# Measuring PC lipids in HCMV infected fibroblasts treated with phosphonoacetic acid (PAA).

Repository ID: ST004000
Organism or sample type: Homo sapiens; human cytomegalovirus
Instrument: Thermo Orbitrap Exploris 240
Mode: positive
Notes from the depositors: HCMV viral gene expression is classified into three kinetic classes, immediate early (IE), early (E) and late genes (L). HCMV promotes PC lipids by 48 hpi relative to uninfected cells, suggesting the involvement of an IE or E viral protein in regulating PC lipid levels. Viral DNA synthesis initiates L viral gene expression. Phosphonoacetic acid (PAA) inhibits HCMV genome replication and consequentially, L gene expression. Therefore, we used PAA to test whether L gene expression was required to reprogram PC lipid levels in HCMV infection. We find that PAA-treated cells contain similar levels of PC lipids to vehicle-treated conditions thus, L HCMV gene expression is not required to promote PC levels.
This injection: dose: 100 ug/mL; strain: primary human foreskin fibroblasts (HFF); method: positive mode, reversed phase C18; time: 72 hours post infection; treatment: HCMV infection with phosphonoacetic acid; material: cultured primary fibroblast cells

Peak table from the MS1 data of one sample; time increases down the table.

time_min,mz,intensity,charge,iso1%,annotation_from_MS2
8.24,820.583,1.4e6,1,46,C45H84NNaO8P+
8.24,883.771,1.3e6,1,50,
8.26,832.664,9.2e6,1,51,
8.26,848.638,1.9e6,1,55,
8.29,802.632,2.3e6,1,62,PC 37:1; C45H88NO8P [M+H]+
8.29,864.649,1.3e6,1,66,PC 42:5; C50H90NO8P [M+H]+
8.31,787.669,2.1e7,1,49,
8.31,756.590,3.5e6,1,48,C43H83NO7P+
8.31,809.650,2.4e6,1,47,
8.32,974.750,5.7e6,1,57,Hex2Cer 42:1;O2; C54H103NO13 [M+H]+
8.32,840.648,5.2e6,1,58,
8.32,798.637,3.5e6,-,-,
8.32,996.732,3.3e6,1,71,
8.36,813.684,1.1e8,1,53,C47H93N2O6P [M+H]+
8.36,835.666,1.3e7,1,49,C47H93N2NaO6P+
8.36,748.621,4.1e6,1,48,C42H87NO7P+
8.36,774.601,3.2e6,1,43,
8.36,851.640,1.8e6,1,60,
8.37,971.641,2.2e6,1,51,
8.37,799.640,1.7e6,-,-,
8.37,828.647,1.5e6,1,53,
8.40,824.651,1.3e6,-,-,PC O-40:4; C48H90NO7P [M+H]+
8.42,798.681,9.9e5,-,-,
8.44,800.616,2.6e6,1,52,C45H87NO8P+
8.44,586.540,1.7e6,1,45,DG 32:0; C35H68O5 [M+NH4]+
8.44,670.635,1.3e6,1,38,
8.44,628.587,1.1e6,1,35,
8.45,774.637,3.8e6,1,48,C44H88NO7P [M+H]+
8.45,620.598,2.3e6,1,46,
8.48,602.587,1.2e6,1,49,C40H76NO2+
8.50,758.222,2.5e6,1,64,
8.50,839.700,2.4e6,1,55,
8.50,866.663,1.4e6,1,54,
8.52,782.606,3.1e6,1,47,
8.53,612.556,4.7e6,1,38,DG 34:1; C37H70O5 [M+NH4]+
8.53,654.603,2.5e6,1,40,
8.53,696.650,2.5e6,1,44,
8.53,617.511,1.9e6,1,44,
8.53,668.619,1.5e6,1,40,
8.53,682.634,1.2e6,1,46,
8.56,646.613,8.2e6,1,48,C42H79NO3 [M+H]+
8.56,628.602,3.5e6,1,49,C42H78NO2+
8.56,747.734,2.4e6,1,54,
8.56,668.595,1.5e6,1,47,C42H79NNaO3+
8.56,733.718,1.3e6,1,67,
8.56,705.687,9.9e5,1,45,
8.58,801.684,2.5e6,1,55,
8.60,816.648,3.6e6,1,56,PC 38:1; C46H90NO8P [M+H]+
8.60,800.652,1.1e6,1,44,PC O-38:2; C46H90NO7P [M+H]+
8.61,827.700,1.7e6,1,56,
8.63,812.697,1.5e7,-,-,
8.63,913.818,2.6e6,1,62,
8.63,758.606,2.5e6,1,44,
8.63,871.771,2.3e6,1,53,C51H103N2O8+
8.63,885.786,1.7e6,1,53,
8.64,834.679,1.2e7,1,51,
8.64,638.572,2.5e6,1,43,C39H76NO5+
8.64,850.653,1.8e6,1,52,
8.64,794.686,1.8e6,1,52,C48H93NO8 [M+H-H2O]+
8.64,680.619,1.2e6,1,38,
8.64,899.802,1.2e6,1,64,
8.64,722.666,1.0e6,1,57,
8.66,842.663,3.5e6,1,51,
8.66,803.543,1.0e6,-,-,
8.68,593.598,5.3e6,1,40,C38H77N2O2+
8.68,694.718,4.3e6,1,52,
8.68,680.703,2.7e6,1,47,
8.68,634.613,2.4e6,1,44,Cer 41:2;O2; C41H79NO3 [M+H]+
8.68,838.714,2.0e6,1,52,HexCer 44:2;O2; C50H95NO8 [M+H]+
8.68,860.695,2.0e6,1,59,
8.68,652.671,1.4e6,1,47,
8.68,616.602,1.1e6,1,45,C41H78NO2+
8.69,662.572,1.1e6,1,54,DG 38:4; C41H72O5 [M+NH4]+
8.71,784.621,1.2e6,1,47,
8.79,837.682,5.3e6,1,56,C47H95N2NaO6P+
8.80,815.700,3.4e7,1,52,
8.80,973.656,1.3e6,1,61,
8.80,802.632,1.1e6,1,55,
8.82,868.679,1.3e6,1,57,PC 42:3; C50H94NO8P [M+H]+
8.84,622.613,7.4e6,1,46,
8.84,604.603,4.1e6,1,43,C40H78NO2+
8.84,723.733,2.2e6,1,54,
8.84,644.595,1.4e6,1,44,
8.84,709.718,1.1e6,1,54,
8.85,841.716,4.0e6,1,63,SM 44:2;O2; C49H97N2O6P [M+H]+
8.85,828.647,1.7e6,1,55,C47H91NO8P+
8.87,832.240,1.5e6,-,-,
8.87,833.241,1.5e6,1,67,
8.88,686.585,1.1e6,1,46,
8.90,648.629,2.8e7,1,46,
8.90,630.618,1.3e7,1,45,C42H80NO2+
8.90,749.749,8.3e6,1,56,
8.90,670.611,6.1e6,1,43,
8.90,735.734,4.6e6,1,57,
8.90,707.702,3.3e6,1,51,
8.90,721.718,3.0e6,1,58,
8.90,692.666,1.3e6,1,45,
8.90,1060.888,1.0e6,1,65,
8.90,1318.232,9.8e5,1,119,
8.93,579.534,1.0e6,1,34,
